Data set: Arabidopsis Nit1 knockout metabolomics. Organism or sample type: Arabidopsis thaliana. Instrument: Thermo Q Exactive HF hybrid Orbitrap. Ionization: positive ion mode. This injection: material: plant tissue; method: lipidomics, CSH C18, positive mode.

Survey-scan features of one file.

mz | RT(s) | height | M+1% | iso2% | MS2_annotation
617.5094 | 279 | 1.1e7 | 35 | 8 |
826.5954 | 279 | 6.3e6 | 42 | - |
335.2583 | 280 | 9.4e6 | 26 | - |
800.5367 | 280 | 9.0e6 | 26 | - |
597.4880 | 280 | 7.1e6 | 46 | - | C39H65O4+
794.5786 | 280 | 6.7e8 | 50 | 15 |
549.4884 | 280 | 1.5e8 | 37 | 8 | C35H65O4+
738.5290 | 280 | 8.9e7 | 45 | 11 | PG 32:1, C38H73O10P [M+NH4]+
615.4989 | 280 | 8.8e7 | 42 | - | C39H67O5+
721.5025 | 280 | 3.1e7 | 44 | 11 | C38H73O10P [M+H]+
337.2740 | 280 | 9.8e6 | 21 | - |
198.6409 | 280 | 6.7e6 | 14 | - |
799.5334 | 281 | 1.9e7 | - | - |
822.6104 | 281 | 7.3e6 | 54 | 19 |
744.5548 | 281 | 8.8e7 | 45 | 13 | C41H78NO8P [M+H]+
716.5680 | 281 | 7.9e7 | 43 | 13 | C40H78NO9+
554.5149 | 281 | 1.3e7 | 41 | 8 | C34H68NO4+
149.0235 | 282 | 1.7e7 | - | - | C8H5O3+
838.5716 | 282 | 9.9e6 | 49 | 18 |
714.5081 | 284 | 4.8e8 | 44 | 11 | PE 34:3, C39H72NO8P [M+H]+
808.5861 | 284 | 5.1e7 | 53 | 15 |
764.5443 | 284 | 5.0e7 | 44 | 13 | PG 34:2, C40H75O10P [M+NH4]+
575.5040 | 284 | 4.7e7 | 42 | 9 |
747.5181 | 284 | 1.3e7 | 41 | 12 | C40H76O10P+
740.5237 | 285 | 3.4e8 | 46 | 12 | PE 36:4, C41H74NO8P [M+H]+
770.5701 | 285 | 2.0e7 | 49 | 16 | C43H80NO8P [M+H]+
984.6632 | 285 | 5.6e6 | 52 | 14 |
399.3626 | 287 | 1.2e7 | 30 | 4 |
820.5944 | 287 | 1.1e7 | 50 | 15 |
784.5485 | 287 | 1.1e7 | 51 | 11 | C43H79NO9P+
392.7783 | 287 | 7.4e6 | 50 | - |
825.5495 | 288 | 7.6e6 | 52 | 15 |
787.5337 | 289 | 6.0e6 | - | - |
690.5079 | 289 | 5.8e6 | - | - | C37H73NO8P+
279.1594 | 290 | 3.0e7 | 17 | - |
702.5080 | 290 | 8.8e6 | 43 | - | PE 33:2, C38H72NO8P [M+H]+
391.2847 | 290 | 6.5e6 | 28 | 4 |
700.5734 | 290 | 6.2e6 | 50 | 13 |
205.0862 | 290 | 5.5e6 | - | - | C12H13O3+
149.0235 | 290 | 2.1e7 | 9 | - | C8H5O3+
732.5551 | 291 | 7.1e7 | 45 | 11 |
130.1592 | 291 | 1.4e7 | - | - | C8H20N+
411.3625 | 291 | 9.2e6 | 29 | 4 | C29H47O+
551.5041 | 292 | 1.9e7 | 41 | 9 | C35H67O4+
770.5705 | 292 | 8.2e7 | 47 | 13 | C43H80NO8P [M+H]+
740.5464 | 292 | 1.3e7 | 43 | 11 |
951.6022 | 293 | 7.7e6 | 56 | 19 |
850.5968 | 293 | 7.6e6 | 48 | 16 |
946.6473 | 293 | 7.2e6 | 53 | 20 |
796.5861 | 294 | 2.1e7 | 49 | 13 | C45H83NO8P+
186.0583 | 294 | 1.0e7 | 9 | - |
554.5150 | 294 | 7.7e6 | 40 | 7 |
786.5733 | 295 | 6.8e6 | 49 | 14 |
577.5196 | 295 | 3.0e7 | 40 | 9 | C37H69O4+
149.0235 | 295 | 2.1e7 | - | - | C8H5O3+
766.5600 | 296 | 2.6e7 | 44 | 12 | PG 34:1, C40H77O10P [M+NH4]+
749.5347 | 296 | 6.7e6 | 42 | 10 | C40H77O10P [M+H]+
466.5350 | 296 | 1.3e7 | 35 | 6 |
780.5517 | 297 | 1.2e7 | 53 | - | C42H80NO8P [M+Na]+
758.5707 | 298 | 2.3e9 | 47 | 12 | C42H81NO8P+
189.6391 | 298 | 2.5e7 | 11 | - |
189.6446 | 298 | 1.6e7 | 12 | - |
189.8896 | 298 | 1.1e7 | - | - |
189.8952 | 298 | 7.2e6 | - | - |
630.5096 | 299 | 1.4e7 | 47 | 12 | DG 36:6, C39H64O5 [M+NH4]+
717.5913 | 299 | 8.8e6 | 47 | - |
934.6471 | 300 | 1.5e8 | 53 | 18 |
337.2740 | 300 | 8.4e6 | 23 | - | C21H37O3+
575.5044 | 300 | 6.2e6 | 42 | - | C37H67O4+
939.6022 | 301 | 1.1e7 | 53 | 18 |
784.5860 | 301 | 7.5e8 | 49 | 14 |
313.2739 | 301 | 1.3e7 | 22 | - | C19H37O3+
728.5236 | 301 | 9.2e6 | 48 | - |
196.1429 | 301 | 8.2e6 | 12 | - |
806.5675 | 301 | 7.3e6 | 40 | - |
808.5473 | 301 | 6.8e6 | 39 | 10 |
690.5080 | 301 | 6.2e6 | 43 | 11 | PE 32:1, C37H72NO8P [M+H]+
874.6177 | 302 | 1.0e7 | 53 | 15 |
770.5787 | 303 | 2.4e8 | 49 | 14 |
591.4988 | 303 | 2.9e7 | 40 | 11 |
335.2583 | 303 | 5.7e6 | 20 | - | C21H35O3+
775.5340 | 303 | 3.2e7 | 48 | 14 |
960.6626 | 303 | 1.1e7 | 65 | 18 |
413.3781 | 303 | 4.6e7 | 32 | 6 |
796.5942 | 304 | 1.3e8 | 52 | 16 |
617.5145 | 304 | 1.5e7 | 38 | 11 | C39H69O5+
149.0235 | 305 | 2.0e7 | - | - | C8H5O3+
801.5495 | 306 | 4.3e7 | 51 | 15 |
149.0235 | 306 | 2.3e7 | - | - | C8H5O3+
391.2846 | 306 | 7.8e6 | 27 | 4 |
810.6016 | 307 | 3.3e7 | 52 | 14 | C46H84NO8P [M+H]+
746.5703 | 308 | 1.3e7 | 46 | 12 |
716.5238 | 309 | 5.5e8 | 43 | 11 | PE 34:2, C39H74NO8P [M+H]+
179.1275 | 309 | 5.7e6 | - | - |
784.5862 | 310 | 6.5e8 | 50 | 14 |
196.1429 | 310 | 7.0e6 | 12 | - |
923.5176 | 311 | 6.1e6 | 62 | 39 |
742.5393 | 312 | 9.1e7 | 45 | 11 | PE 36:3, C41H76NO8P [M+H]+
960.6628 | 312 | 7.0e7 | 57 | 19 |
149.0235 | 312 | 2.5e7 | - | - | C8H5O3+
965.6182 | 312 | 2.3e7 | 58 | 17 |
556.5306 | 312 | 1.1e7 | 36 | 5 |
445.3680 | 312 | 1.0e7 | 29 | 7 | C29H49O3+
619.5302 | 312 | 7.7e6 | 41 | 11 | C39H70O5 [M+H]+
822.6100 | 312 | 6.4e6 | 58 | 13 |
814.5603 | 312 | 6.0e6 | 47 | 13 |
919.5588 | 313 | 7.7e6 | 57 | 19 |
430.3806 | 314 | 2.0e7 | 31 | - |
429.3731 | 315 | 9.6e6 | - | - |
577.5197 | 315 | 8.9e6 | 43 | 11 | C37H69O4+
766.5603 | 315 | 7.5e6 | 43 | - | PG 34:1, C40H77O10P [M+NH4]+
907.5236 | 316 | 2.1e8 | 75 | 42 |
772.5861 | 317 | 4.3e7 | 48 | 12 | C43H82NO8P [M+H]+
929.5047 | 317 | 7.5e6 | 75 | 36 |
397.3833 | 318 | 2.0e7 | 32 | 4 |
768.5550 | 318 | 1.2e7 | 46 | 11 |
392.7784 | 318 | 6.9e6 | 44 | - |
742.5397 | 319 | 1.6e8 | 46 | 12 | PE 36:3, C41H76NO8P [M+H]+
798.6020 | 319 | 1.9e7 | 49 | 14 | C45H85NO8P+
784.5497 | 319 | 9.4e6 | 50 | 15 |
812.6175 | 319 | 5.7e6 | 47 | - | C46H87NO8P+
764.5214 | 319 | 5.7e6 | 51 | 13 | C41H76NO8P [M+Na]+
789.5502 | 320 | 7.1e6 | 47 | 18 |
784.5920 | 320 | 6.6e6 | 52 | - |
149.0236 | 322 | 2.1e7 | - | - | C8H5O3+
734.5710 | 322 | 1.7e7 | 45 | 11 |
915.6027 | 323 | 1.9e7 | 54 | 18 |
910.6476 | 324 | 1.5e7 | 53 | 17 |
611.5559 | 324 | 9.6e6 | 51 | 10 |
637.4809 | 324 | 1.4e7 | 41 | 10 | C39H66O5 [M+Na]+
629.5666 | 324 | 5.8e6 | 52 | 13 | C45H73O+
632.5256 | 325 | 7.8e7 | 43 | 10 | DG 36:5, C39H66O5 [M+NH4]+
782.5677 | 326 | 5.5e6 | 47 | - |
760.5864 | 327 | 4.7e8 | 48 | 12 | C42H82NO8P [M+H]+
579.5353 | 327 | 3.3e7 | 42 | 8 | C37H71O4+
768.5755 | 327 | 2.3e7 | 42 | 14 | PG 34:0, C40H79O10P [M+NH4]+
751.5496 | 327 | 7.5e6 | 38 | 10 |
730.5390 | 327 | 7.2e6 | 48 | 13 | PE 35:2, C40H76NO8P [M+H]+
936.6629 | 327 | 3.6e7 | 56 | 16 |
149.0235 | 327 | 1.9e7 | - | - | C8H5O3+
941.6182 | 327 | 8.5e6 | - | - |
772.5940 | 327 | 9.9e7 | 47 | 14 |
313.2739 | 328 | 1.0e7 | 19 | - | C19H37O3+
575.5039 | 328 | 6.0e6 | 37 | - |
337.2740 | 328 | 5.5e6 | 20 | - | C21H37O3+
777.5495 | 328 | 2.5e7 | 47 | 14 |
907.5231 | 332 | 3.1e7 | 76 | 40 |
149.0235 | 332 | 2.1e7 | - | - | C8H5O3+
798.6096 | 332 | 1.1e7 | 51 | - |
803.5654 | 332 | 1.0e7 | 49 | 14 |
494.5664 | 334 | 5.7e7 | 37 | 7 | C34H72N+
786.6023 | 335 | 4.8e8 | 50 | 13 | C44H85NO8P+
808.5836 | 335 | 1.7e7 | 52 | 13 |
812.6175 | 337 | 1.5e7 | 56 | 15 | C46H87NO8P+
718.5393 | 337 | 1.4e7 | 44 | 11 | PE 34:1, C39H76NO8P [M+H]+
962.6788 | 337 | 1.2e7 | 58 | 20 |
967.6342 | 337 | 1.3e7 | 58 | 17 |
149.0236 | 338 | 2.0e7 | - | - | C8H5O3+
149.0236 | 340 | 2.7e7 | - | - | C8H5O3+
803.5656 | 340 | 2.3e7 | 51 | 13 |
798.6101 | 340 | 1.4e7 | 51 | 14 |
800.6559 | 340 | 1.0e7 | 52 | 19 |
784.6616 | 345 | 3.9e7 | 59 | 17 |
749.6243 | 345 | 1.7e7 | 59 | 17 | C53H81O2+
789.6168 | 345 | 7.2e6 | 56 | 18 |
744.5554 | 346 | 4.3e7 | 45 | 12 |
774.6022 | 346 | 5.9e6 | 48 | 11 |
149.0236 | 347 | 2.4e7 | - | - | C8H5O3+
812.6179 | 347 | 1.2e7 | 47 | - | C46H87NO8P+
149.0236 | 348 | 2.3e7 | - | - | C8H5O3+
149.0236 | 350 | 2.6e7 | - | - | C8H5O3+
613.4809 | 351 | 3.8e7 | 41 | 10 |
636.5564 | 351 | 6.8e6 | 42 | 12 |
591.4992 | 351 | 6.3e6 | 39 | 8 |
608.5259 | 352 | 1.3e8 | 42 | 10 |
634.5415 | 352 | 2.9e7 | 47 | - |
784.6614 | 352 | 8.4e6 | 56 | - |
639.4968 | 352 | 7.7e6 | 47 | 10 |
663.4547 | 353 | 1.2e8 | 47 | 11 |
680.4814 | 353 | 5.6e7 | 47 | 12 |
750.5594 | 353 | 3.6e7 | 53 | 15 |
552.5358 | 353 | 1.5e7 | 37 | 7 | Cer 35:1;O2, C35H69NO3 [M+H]+
764.5750 | 353 | 1.4e7 | 50 | 14 |
708.5136 | 354 | 1.2e7 | 54 | 14 |
685.4366 | 354 | 8.4e6 | 46 | 13 |
779.5655 | 357 | 3.8e7 | 48 | 12 |
774.6103 | 357 | 2.8e7 | 49 | 14 |
149.0236 | 360 | 2.7e7 | 9 | - | C8H5O3+
749.6243 | 360 | 9.6e6 | 59 | 17 | C53H81O2+
943.6343 | 361 | 1.0e7 | 54 | 17 |
550.6295 | 362 | 1.8e7 | 42 | 8 |
186.0584 | 363 | 1.3e7 | - | - |
149.0235 | 364 | 2.3e7 | - | - | C8H5O3+
788.6176 | 365 | 3.6e7 | 51 | 15 | C44H87NO8P+
816.6570 | 365 | 1.8e7 | 54 | 16 |
784.6614 | 365 | 1.3e7 | 57 | 18 |
149.0235 | 367 | 2.4e7 | - | - | C8H5O3+
864.6548 | 367 | 1.0e7 | 51 | 18 |
805.5812 | 367 | 5.9e6 | 53 | 15 |
842.6729 | 368 | 3.4e7 | 52 | 17 |
885.5540 | 368 | 3.1e7 | 59 | 21 |
680.6208 | 368 | 6.2e6 | 44 | 10 | C42H82NO5+
893.5442 | 371 | 5.0e8 | 73 | 40 |
892.5372 | 371 | 4.6e7 | - | - |
768.5785 | 373 | 1.1e7 | 53 | 16 |
522.5980 | 373 | 1.7e7 | 38 | 8 |
748.6611 | 373 | 7.1e6 | - | - | C50H86NO3+
814.6333 | 375 | 5.9e6 | 55 | 18 | C46H88NO8P [M+H]+
679.6190 | 376 | 6.0e7 | 56 | 15 |
697.6294 | 376 | 3.3e7 | 57 | 16 |
149.0236 | 376 | 3.1e7 | - | - | C8H5O3+
732.6667 | 376 | 2.2e7 | 54 | 14 | C50H86NO2+
784.6613 | 376 | 2.2e7 | 59 | 18 |
749.6237 | 376 | 1.3e7 | 56 | 15 |
737.6221 | 376 | 1.0e7 | 57 | 15 |
885.5539 | 376 | 1.0e7 | 62 | 19 |
610.5415 | 379 | 1.3e8 | 41 | 9 |
615.4966 | 379 | 3.9e7 | 42 | 9 |
575.5040 | 379 | 5.9e6 | 38 | 9 | C37H67O4+
149.0236 | 382 | 2.3e7 | - | - | C8H5O3+
636.5568 | 382 | 6.8e6 | 41 | - | DG 36:3, C39H70O5 [M+NH4]+
149.0236 | 387 | 2.4e7 | - | - | C8H5O3+
580.5461 | 387 | 1.5e7 | 44 | 10 |
893.5440 | 388 | 7.4e7 | 74 | 40 |
565.5676 | 388 | 5.9e6 | 45 | 8 |
636.5572 | 391 | 1.0e7 | 45 | 9 | DG 36:3, C39H70O5 [M+NH4]+
149.0236 | 392 | 2.7e7 | - | - | C8H5O3+
680.6211 | 396 | 8.1e6 | 41 | 8 | C42H81NO5 [M+H]+
679.6190 | 396 | 6.9e6 | - | - |
545.5091 | 398 | 1.3e7 | 45 | 11 |
149.0236 | 400 | 2.6e7 | - | - | C8H5O3+
789.6166 | 401 | 2.4e7 | 56 | 17 |
784.6616 | 401 | 6.4e7 | 60 | 17 |
749.6243 | 401 | 5.9e7 | 57 | 17 | C53H81O2+
767.6330 | 401 | 5.8e6 | 61 | 19 |
679.6190 | 403 | 8.1e6 | - | - |
870.7042 | 403 | 7.1e6 | 58 | 20 |
548.5046 | 403 | 6.4e7 | 39 | 8 | C35H66NO3+
844.6887 | 405 | 3.9e7 | 54 | 17 | C48H93NO10 [M+H]+
866.6705 | 405 | 1.5e7 | 56 | 18 | C48H93NO10 [M+Na]+
682.6356 | 405 | 6.2e6 | 43 | 10 | C42H84NO5+
149.0236 | 408 | 2.5e7 | - | - | C8H5O3+
872.6379 | 412 | 8.2e6 | 57 | 16 |
149.0236 | 417 | 3.2e7 | - | - | C8H5O3+
638.5729 | 419 | 7.9e6 | 40 | 12 | DG 36:2, C39H72O5 [M+NH4]+
643.5282 | 419 | 6.6e6 | 42 | 12 |
800.6175 | 424 | 1.6e7 | 49 | 13 | PE 40:2, C45H86NO8P [M+H]+
816.7242 | 424 | 9.8e6 | 59 | 19 |
784.6610 | 427 | 8.6e6 | 53 | 17 |
149.0235 | 428 | 3.2e7 | - | - | C8H5O3+
747.6815 | 428 | 1.9e7 | 60 | 18 |
805.6846 | 428 | 1.0e7 | 61 | 19 |
765.6920 | 428 | 9.6e6 | 58 | 19 |
593.5989 | 428 | 9.5e6 | 44 | 9 |
800.7292 | 428 | 8.8e6 | 65 | 18 |
798.6408 | 428 | 7.2e6 | 56 | 14 |
782.6455 | 433 | 1.7e7 | 63 | - |
747.6086 | 433 | 1.4e7 | 56 | 21 |
871.5748 | 437 | 1.8e9 | 62 | 20 |
682.6351 | 437 | 2.3e7 | 45 | 11 | C42H83NO5 [M+H]+
217.8896 | 437 | 1.9e7 | 19 | - |
893.5557 | 437 | 1.9e7 | 62 | 18 |
130.1592 | 437 | 1.5e7 | - | - | C8H20N+
826.6333 | 437 | 1.3e7 | 62 | 18 | PE 42:3, C47H88NO8P [M+H]+
218.1401 | 437 | 1.2e7 | - | - |
217.8965 | 437 | 1.2e7 | 18 | - |
218.1470 | 437 | 7.1e6 | - | - |
508.5459 | 443 | 1.7e7 | - | - |
149.0235 | 444 | 3.1e7 | 9 | 1 | C8H5O3+
747.6088 | 444 | 1.3e7 | 55 | 18 |
894.7014 | 444 | 8.9e6 | 48 | 15 |
509.5492 | 444 | 6.1e6 | 20 | - |
872.7186 | 444 | 3.6e7 | 59 | 19 |
814.6720 | 444 | 1.1e7 | 62 | 20 |
710.6669 | 444 | 5.5e6 | 50 | 14 |
854.6884 | 445 | 3.7e7 | 59 | 18 | C53H92NO7+
832.2420 | 445 | 6.7e7 | 83 | 68 |
893.5562 | 445 | 8.5e6 | 67 | 22 |
871.5747 | 446 | 3.1e8 | 64 | 19 |
619.5279 | 446 | 6.2e6 | 42 | 10 |
648.6088 | 446 | 1.6e8 | 50 | 12 |
614.5734 | 446 | 2.6e7 | 33 | 9 | DG 34:0, C37H72O5 [M+NH4]+
613.5715 | 446 | 1.9e7 | - | - |
579.5353 | 446 | 1.2e7 | 43 | 10 | C37H71O4+
630.5981 | 446 | 7.8e6 | 51 | 17 |
784.6592 | 449 | 5.9e6 | 51 | 14 |
782.6458 | 450 | 1.3e7 | 58 | - |
666.6405 | 454 | 9.9e6 | 51 | 12 | C42H84NO4+
301.1414 | 456 | 5.9e6 | - | - |
149.0236 | 457 | 3.0e7 | - | - | C8H5O3+
768.6666 | 461 | 2.9e8 | 58 | 17 |
828.6488 | 461 | 4.5e7 | 55 | 13 | PE 42:2, C47H90NO8P [M+H]+
773.6211 | 461 | 2.4e7 | 59 | 16 |
751.6396 | 461 | 1.4e7 | 58 | 16 | C53H83O2+
732.6665 | 461 | 9.3e6 | 51 | 17 | C50H86NO2+
850.6310 | 461 | 5.8e6 | 51 | 11 | C47H90NNaO8P+
151.0755 | 461 | 5.6e6 | 10 | - | C9H11O2+
149.0236 | 462 | 2.8e7 | - | - | C8H5O3+
648.6089 | 464 | 1.1e8 | 52 | 13 |
613.5716 | 464 | 9.9e6 | 52 | 12 |
149.0236 | 468 | 3.6e7 | 9 | 1 | C8H5O3+
861.6592 | 471 | 5.9e6 | 60 | 20 |
856.7040 | 473 | 2.1e7 | 58 | 18 |
668.6563 | 473 | 1.1e7 | 50 | 12 |
906.2614 | 477 | 1.4e8 | 87 | 80 |
301.1414 | 479 | 6.5e6 | 18 | 3 |
536.5774 | 482 | 1.7e7 | 40 | 9 |
642.6043 | 484 | 8.8e7 | 43 | 10 | DG 36:0, C39H76O5 [M+NH4]+
607.5668 | 484 | 5.5e7 | 42 | 9 | C39H75O4+
647.5594 | 484 | 3.0e7 | 41 | - |
814.6723 | 484 | 3.0e7 | 58 | 19 |
341.3055 | 484 | 8.3e6 | 23 | 3 | C21H41O3+
818.6882 | 486 | 5.9e6 | - | - | C50H92NO7+
149.0236 | 489 | 3.5e7 | 9 | 1 | C8H5O3+
301.1414 | 490 | 7.4e6 | 18 | 3 |
694.6721 | 492 | 7.8e6 | 53 | 14 |
149.0235 | 494 | 3.7e7 | - | - | C8H5O3+
688.6404 | 494 | 9.6e6 | 48 | 14 | C48H82NO+
832.7037 | 497 | 5.4e7 | 55 | 18 | C51H94NO7+
397.3833 | 497 | 2.3e7 | 33 | 6 |
856.6800 | 498 | 7.5e6 | 50 | - | PE 44:2, C49H94NO8P [M+H]+
537.4449 | 498 | 7.7e7 | 35 | 7 |
536.4381 | 498 | 5.3e7 | - | - |
581.4359 | 498 | 1.0e7 | 42 | 14 | C41H57O2+
837.6590 | 498 | 1.0e7 | 56 | 17 |
535.4305 | 498 | 6.5e6 | - | - |
681.6344 | 500 | 1.1e8 | 53 | 15 |
698.6612 | 500 | 4.4e7 | 56 | 14 |
341.3206 | 500 | 6.8e6 | 30 | - | C25H41+
477.4460 | 500 | 6.1e6 | 43 | - | C35H57+
381.3519 | 500 | 5.6e6 | 28 | - | C28H45+
716.6719 | 501 | 1.1e9 | 56 | 16 |
721.6260 | 501 | 7.6e7 | 57 | 14 |
179.1645 | 501 | 1.1e7 | 14 | - |
179.1696 | 501 | 7.7e6 | 15 | - |
179.4151 | 501 | 6.3e6 | - | - |
409.3833 | 501 | 5.9e6 | 32 | - | C30H49+
850.6182 | 501 | 6.7e6 | 63 | 21 |
676.6040 | 502 | 7.0e6 | 54 | 15 | C46H78NO2+
980.2797 | 505 | 1.4e8 | 95 | 89 |
714.6560 | 506 | 1.1e7 | 52 | - |
149.0235 | 508 | 3.3e7 | - | - | C8H5O3+
864.6340 | 509 | 9.5e7 | 64 | 24 |
886.6154 | 509 | 1.4e7 | 65 | 23 |
812.6565 | 511 | 1.3e7 | 60 | 19 |
890.7247 | 512 | 2.0e7 | 63 | 20 |
895.6798 | 512 | 7.1e6 | 60 | 22 |
149.0236 | 514 | 3.4e7 | - | - | C8H5O3+
666.5832 | 514 | 6.3e6 | 48 | 13 | C44H76NO3+
301.1414 | 519 | 6.1e6 | 21 | 3 |
716.6718 | 520 | 7.2e6 | 57 | - |
768.6665 | 522 | 5.9e7 | 59 | 17 |
149.0236 | 522 | 3.3e7 | 10 | - | C8H5O3+
751.6394 | 522 | 8.5e6 | 52 | 17 | C53H83O2+
773.6212 | 524 | 8.6e6 | 59 | - |
654.6558 | 526 | 3.0e7 | 52 | 12 | C45H84NO+
659.6111 | 526 | 1.4e7 | 50 | 13 |
619.6185 | 526 | 8.4e6 | 48 | 13 |
149.0236 | 530 | 3.8e7 | 9 | - | C8H5O3+
1054.2994 | 531 | 1.5e8 | 97 | 98 |
892.7404 | 535 | 2.8e7 | 62 | 20 | TG 54:8, C57H94O6 [M+NH4]+
897.6956 | 535 | 8.5e6 | 64 | 20 | C57H94O6 [M+Na]+
149.0236 | 536 | 3.4e7 | - | - | C8H5O3+
301.1414 | 539 | 8.1e6 | 18 | 2 |
149.0236 | 540 | 3.5e7 | - | - | C8H5O3+
149.0235 | 545 | 3.3e7 | - | - | C8H5O3+
784.7346 | 548 | 6.1e8 | 61 | 19 |
749.6968 | 548 | 4.8e7 | 59 | 17 |
766.7235 | 548 | 2.0e7 | 57 | 19 |
196.1800 | 548 | 6.4e6 | 18 | - |
789.6887 | 548 | 4.6e7 | 61 | 18 |
149.0235 | 551 | 2.7e7 | - | - | C8H5O3+
301.1413 | 554 | 7.4e6 | 19 | 1 |
1128.3177 | 556 | 1.4e8 | 112 | - |
125.5881 | 556 | 5.6e6 | 14 | - |
125.4772 | 556 | 5.6e6 | 11 | - |
766.6510 | 557 | 6.2e8 | 59 | 17 |
771.6054 | 557 | 2.6e7 | 61 | 18 |
749.6242 | 557 | 2.1e7 | 63 | 17 | C53H81O2+
191.6591 | 557 | 6.7e6 | 15 | - |
894.7557 | 559 | 4.3e7 | 66 | 22 |
868.7401 | 559 | 2.6e7 | 63 | 20 | TG 52:6, C55H94O6 [M+NH4]+
899.7113 | 559 | 9.7e6 | 66 | 22 |
873.6953 | 559 | 6.8e6 | 51 | 20 | C55H94O6 [M+Na]+
149.0235 | 561 | 3.8e7 | 8 | - | C8H5O3+
301.1414 | 568 | 1.1e7 | 17 | - |
722.7188 | 572 | 4.0e7 | 55 | 15 | C50H92NO+
687.6815 | 572 | 5.8e6 | 58 | 16 | C50H87+
149.0236 | 576 | 4.1e7 | 8 | - | C8H5O3+
1016.8449 | 576 | 7.0e6 | 81 | 29 |
149.0235 | 579 | 3.1e7 | - | - | C8H5O3+
870.7560 | 582 | 2.6e7 | 64 | 20 |
896.7715 | 582 | 1.6e7 | 64 | 22 | TG 54:6, C57H98O6 [M+NH4]+
875.7111 | 582 | 9.7e6 | 59 | 20 |
901.7268 | 583 | 5.6e6 | - | - | C57H98NaO6+
149.0235 | 583 | 3.6e7 | - | - | C8H5O3+
149.0236 | 588 | 3.9e7 | - | - | C8H5O3+
922.7873 | 589 | 7.4e6 | 63 | - | TG 56:7, C59H100O6 [M+NH4]+
852.7970 | 591 | 4.0e7 | 69 | 22 |
149.0235 | 592 | 3.5e7 | - | - | C8H5O3+
